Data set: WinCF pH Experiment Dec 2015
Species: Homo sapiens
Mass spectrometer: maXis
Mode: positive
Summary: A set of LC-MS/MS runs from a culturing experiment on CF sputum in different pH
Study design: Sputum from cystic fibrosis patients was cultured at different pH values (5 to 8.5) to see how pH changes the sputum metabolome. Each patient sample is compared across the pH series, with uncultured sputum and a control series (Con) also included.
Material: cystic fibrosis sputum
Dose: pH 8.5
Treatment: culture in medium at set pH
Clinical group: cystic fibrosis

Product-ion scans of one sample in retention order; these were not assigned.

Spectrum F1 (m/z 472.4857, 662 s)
# dominant (above 50% of base peak)
472.4870
# intermediate (10-50%)
181.0886
# minor (below 10%)
111.1238	147.1131	159.1228	161.1344	235.1187	263.1330	340.3134	450.0966

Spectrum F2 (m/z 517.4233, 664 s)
# dominant (above 50% of base peak)
457.4009	458.4117	514.5363	515.5419	517.4274
# intermediate (10-50%)
338.2093	459.4116	476.4053	515.3996	515.4900

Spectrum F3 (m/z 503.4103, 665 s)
# dominant (above 50% of base peak)
501.5234
# intermediate (10-50%)
123.1199	255.2509	279.1347	293.1731	361.3087	381.2830	430.4068	500.5315	501.4343

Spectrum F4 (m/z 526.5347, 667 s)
# dominant (above 50% of base peak)
524.5776	526.5336
# intermediate (10-50%)
109.0986	250.2503	282.2770	286.3117	487.3523	506.5511	507.5259	523.5961

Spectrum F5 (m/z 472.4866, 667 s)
# dominant (above 50% of base peak)
472.4889
# intermediate (10-50%)
110.1058	116.0558	157.1025	207.2048	413.4375	415.3151	470.3788
# minor (below 10%)
148.9781	177.1142

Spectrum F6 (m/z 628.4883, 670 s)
# dominant (above 50% of base peak)
560.4999
# intermediate (10-50%)
561.5059	562.5079
# minor (below 10%)
123.1197	125.1328	141.1447	158.9564	275.1616	569.4905	571.4614

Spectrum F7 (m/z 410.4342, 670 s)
# dominant (above 50% of base peak)
410.4324
# intermediate (10-50%)
116.0491	158.1511	184.0700	209.1547	222.1823	224.2404	275.1596	282.3050	351.1778

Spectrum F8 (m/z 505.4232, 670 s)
# dominant (above 50% of base peak)
256.2900	264.2679	503.4127	503.5281
# intermediate (10-50%)
152.0801	254.2838	265.2697	268.2705	270.3174	492.5567

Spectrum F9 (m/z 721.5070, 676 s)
# dominant (above 50% of base peak)
184.0732	685.4351	718.5327	719.4877
# intermediate (10-50%)
494.5644	495.2665	607.3914	663.4506	719.5425	721.5129

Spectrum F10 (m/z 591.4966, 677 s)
# dominant (above 50% of base peak)
591.4922
# intermediate (10-50%)
264.2657	282.2816	308.2958	310.3080	529.4333	531.4624	532.4797	589.4062	589.4767

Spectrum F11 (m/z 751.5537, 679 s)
# dominant (above 50% of base peak)
685.4273
# intermediate (10-50%)
164.0137	184.0708	443.2653	491.2610	551.3245	607.4012	663.4597	686.4390	748.5754

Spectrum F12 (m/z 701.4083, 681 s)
# dominant (above 50% of base peak)
184.0726	701.4094
# intermediate (10-50%)
162.9942	167.1854	253.0687	286.1380	643.5925	659.7015	685.4232	699.5653

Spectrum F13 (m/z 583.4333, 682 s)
# dominant (above 50% of base peak)
298.3123	311.2938	499.3665	583.4337
# intermediate (10-50%)
187.0707	282.3088	299.3093	312.2961	498.3685	555.4453

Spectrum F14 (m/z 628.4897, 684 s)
# dominant (above 50% of base peak)
560.4987
# intermediate (10-50%)
98.1039	111.1178	241.2149	264.2698	511.4556	561.5059	626.6368
# minor (below 10%)
562.5073	626.3759

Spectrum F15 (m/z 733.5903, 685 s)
# dominant (above 50% of base peak)
184.0721
# intermediate (10-50%)
175.1013	199.0062	351.1744	510.5605	590.7320	607.3955	663.4539	688.4476	731.5571

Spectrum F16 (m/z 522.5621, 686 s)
# dominant (above 50% of base peak)
264.2668	522.5582
# intermediate (10-50%)
220.1394	265.2681	268.2966	269.3148	270.3135	282.2756	506.5303	520.5801

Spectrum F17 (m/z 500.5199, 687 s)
# dominant (above 50% of base peak)
497.5778	500.5163
# intermediate (10-50%)
158.9649	181.9830	240.2703	261.1886	264.2787	391.1739	497.6594	498.5784

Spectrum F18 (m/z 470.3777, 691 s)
# dominant (above 50% of base peak)
470.3788
# intermediate (10-50%)
172.1125	173.0714	176.0576	177.0798	242.2964	254.2920	272.2868	385.1510	467.5376

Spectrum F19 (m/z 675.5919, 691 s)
# dominant (above 50% of base peak)
675.5901
# intermediate (10-50%)
264.2613	494.5660	560.4899	613.5221	615.5618	672.6340	673.5400	673.5745	673.6333

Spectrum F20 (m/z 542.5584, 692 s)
# dominant (above 50% of base peak)
540.5496
# intermediate (10-50%)
253.2689	264.2689	265.2710	539.5958	542.5583
# minor (below 10%)
256.2644	266.2757	283.2818	284.2942

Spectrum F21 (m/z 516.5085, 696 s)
# dominant (above 50% of base peak)
513.5710	516.5079
# intermediate (10-50%)
124.0896	125.1348	194.1920	285.3386	306.2836	459.4228	514.4554	514.5368

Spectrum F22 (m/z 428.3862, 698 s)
# dominant (above 50% of base peak)
428.3860
# intermediate (10-50%)
123.1183	124.0829	301.1664	341.1429	385.1844	426.3100	426.3726
# minor (below 10%)
425.4659	426.4218

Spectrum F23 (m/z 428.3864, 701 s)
# dominant (above 50% of base peak)
428.3891
# intermediate (10-50%)
295.1469
# minor (below 10%)
124.0900	127.0526	141.1259	231.0912	293.2103	301.2055	363.2418	394.2036

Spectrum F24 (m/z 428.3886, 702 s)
# dominant (above 50% of base peak)
428.3890
# minor (below 10%)
125.0195	135.0621	148.9367	222.1143	248.7501	281.1407	311.2923	315.1920	337.1611

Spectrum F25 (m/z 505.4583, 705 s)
# dominant (above 50% of base peak)
123.1198	229.1281	242.2900	254.2416	256.2661	273.0764	277.1882	347.1848	503.4393	505.4584

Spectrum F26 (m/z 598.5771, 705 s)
# dominant (above 50% of base peak)
311.2910
# intermediate (10-50%)
97.1041	149.0216	258.2863	286.3155	312.2984	415.2943	459.4965	558.5529	598.5748

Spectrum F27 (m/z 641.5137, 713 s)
# dominant (above 50% of base peak)
265.2725	641.5162
# intermediate (10-50%)
111.1184	124.0893	125.1348	252.2665	264.2662	282.2789	574.5134	585.4722

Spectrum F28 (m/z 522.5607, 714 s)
# dominant (above 50% of base peak)
522.5598
# intermediate (10-50%)
520.5797
# minor (below 10%)
254.2853	268.2979	270.2742	272.2914	282.3165	284.2881	286.3074	520.6669

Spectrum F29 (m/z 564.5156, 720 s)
# dominant (above 50% of base peak)
282.3136	564.5178
# intermediate (10-50%)
150.9716	201.1599	284.2902	293.2101	520.5806	522.5536	561.5213	562.5197

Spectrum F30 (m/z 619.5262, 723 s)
# dominant (above 50% of base peak)
619.5255
# intermediate (10-50%)
264.2686	338.2933	559.5032	617.4729	617.5206
# minor (below 10%)
285.2486	339.2849	364.3108	396.3653

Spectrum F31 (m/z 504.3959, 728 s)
# dominant (above 50% of base peak)
121.1002	123.1153	163.1517	166.1334	175.1091	191.1793	208.1745	240.2662	409.3884	502.5201

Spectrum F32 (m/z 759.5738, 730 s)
# dominant (above 50% of base peak)
184.0729
# intermediate (10-50%)
759.5718
# minor (below 10%)
124.9995	166.1001	185.0757	641.5157	688.6128	699.6608	701.6203	757.6478

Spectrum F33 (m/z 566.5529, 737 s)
# dominant (above 50% of base peak)
264.2666	282.2775
# intermediate (10-50%)
252.2677	265.2697	282.3134	283.2813	308.2940	520.5798	548.5757	564.5163

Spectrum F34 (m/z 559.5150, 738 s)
# dominant (above 50% of base peak)
559.5153
# intermediate (10-50%)
253.1836	266.2729	282.2797	299.3056	308.2961	324.3197	516.4967	556.5782	557.5878

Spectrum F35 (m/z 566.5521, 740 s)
# dominant (above 50% of base peak)
264.2671
# intermediate (10-50%)
252.2651	265.2682	282.2773	282.3110	308.2937	520.5820	521.5821	564.5179
# minor (below 10%)
283.2808

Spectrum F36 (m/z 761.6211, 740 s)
# dominant (above 50% of base peak)
184.0718
# intermediate (10-50%)
699.5591	701.6213	759.5798	761.6266
# minor (below 10%)
284.2754	315.0044	699.5955	758.5640	758.6180

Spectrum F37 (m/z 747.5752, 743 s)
# dominant (above 50% of base peak)
747.5721
# intermediate (10-50%)
184.0711	605.5524	619.5271	688.6235	744.6117	745.5668	745.6910
# minor (below 10%)
113.1341	689.6293

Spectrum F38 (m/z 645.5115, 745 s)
# dominant (above 50% of base peak)
645.5067
# intermediate (10-50%)
172.0601	261.9822	262.2557	264.2646	585.4789	585.5182	587.5408	588.5346	588.5989

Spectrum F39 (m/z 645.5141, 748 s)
# dominant (above 50% of base peak)
587.5386	588.5406	589.5427
# intermediate (10-50%)
95.0814	97.1021	123.1152	585.5199	586.5578	642.5945	643.5583

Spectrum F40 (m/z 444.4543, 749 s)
# dominant (above 50% of base peak)
444.4522
# intermediate (10-50%)
116.9911	127.0591	135.0065	138.1029	139.1116	184.9799	322.1433	387.3342	442.3452

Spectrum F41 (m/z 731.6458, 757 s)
# dominant (above 50% of base peak)
184.0728	731.6539
# intermediate (10-50%)
110.0683	169.1347	194.1568	248.1612	590.5296	700.6928	728.6927	729.5960

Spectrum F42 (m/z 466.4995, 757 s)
# dominant (above 50% of base peak)
466.4993
# intermediate (10-50%)
98.0979	101.1053	127.1513	247.1726	252.2699	275.2327	281.2977	343.2258	464.3166

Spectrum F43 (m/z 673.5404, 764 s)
# dominant (above 50% of base peak)
613.5548	673.5463
# intermediate (10-50%)
320.3263	561.5273	614.5155	614.5527	615.5593	615.6321	616.5579	671.7139

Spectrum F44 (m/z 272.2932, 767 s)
# dominant (above 50% of base peak)
230.1391
# intermediate (10-50%)
135.1037	148.0856	149.0654	172.0875	172.1285	203.1074	214.1259	232.0987	269.1651

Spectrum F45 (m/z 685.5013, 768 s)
# dominant (above 50% of base peak)
617.5123	618.5151
# intermediate (10-50%)
167.1267	255.2381	448.1380	619.5228	627.5432	645.6053	683.5737	683.6201

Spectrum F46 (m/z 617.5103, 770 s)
# dominant (above 50% of base peak)
617.5164
# intermediate (10-50%)
143.0616	177.1111	336.3245	480.3284	555.5855	598.5936	614.5587	614.6111	615.5585

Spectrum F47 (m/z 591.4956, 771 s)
# dominant (above 50% of base peak)
308.2925
# intermediate (10-50%)
264.2667	307.3078	309.2934	310.3059	325.3196	548.6096	588.5667	589.6201	591.4968

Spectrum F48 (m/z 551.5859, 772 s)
# dominant (above 50% of base peak)
492.5496	493.5523
# intermediate (10-50%)
254.2787	264.2650	268.2953	270.3106	282.2782	282.3121	296.3277	510.5677

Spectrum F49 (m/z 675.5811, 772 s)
# dominant (above 50% of base peak)
673.5398	675.5823
# intermediate (10-50%)
135.1127	235.2067	613.5082	613.5602	615.5284	615.5609	616.5623	672.6133

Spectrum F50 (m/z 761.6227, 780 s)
# dominant (above 50% of base peak)
184.0723	759.5740
# intermediate (10-50%)
644.5277	758.5605	759.6642	761.6291
# minor (below 10%)
110.0649	521.3748	522.5970	643.5292

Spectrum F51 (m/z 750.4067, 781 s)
# dominant (above 50% of base peak)
709.3799	710.3869	711.3834
# intermediate (10-50%)
184.0713	466.4953	508.5365	712.3921	713.3779	746.6406	747.5643

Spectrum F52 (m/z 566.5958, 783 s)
# dominant (above 50% of base peak)
264.2639	282.3140	284.2913	520.5789	521.5804	548.5685
# intermediate (10-50%)
158.9663	227.0832	257.2710	563.5899

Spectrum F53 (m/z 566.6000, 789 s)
# dominant (above 50% of base peak)
110.0704	226.9508	256.8235	266.8549	282.3119	506.5599	508.5374	518.5607	520.5872	525.6147

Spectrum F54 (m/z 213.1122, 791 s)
# dominant (above 50% of base peak)
213.1115
# intermediate (10-50%)
109.0715	131.0568	132.0723	145.0757	146.0860	157.0626	166.0644	170.1029	198.0927

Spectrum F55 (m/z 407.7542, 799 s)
# dominant (above 50% of base peak)
184.0727	335.1679
# intermediate (10-50%)
163.0132	264.2684	313.2043	331.2128	333.2438	336.1707	337.1818	355.1892

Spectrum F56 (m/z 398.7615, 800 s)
# dominant (above 50% of base peak)
337.2032	339.2205
# intermediate (10-50%)
163.0143	184.0718	256.0005	264.2658	319.1929	321.2037	331.2147	338.2093

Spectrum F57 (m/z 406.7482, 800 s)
# dominant (above 50% of base peak)
184.0769	313.2006	331.2151	335.1640	336.1613
# intermediate (10-50%)
295.1947	333.1533	337.1786	359.2428	386.2722

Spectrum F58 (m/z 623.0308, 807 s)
# dominant (above 50% of base peak)
558.0173	623.0360
# intermediate (10-50%)
107.0874	300.9186	380.7581	415.9866	483.8201	505.0628	540.0045	544.3069
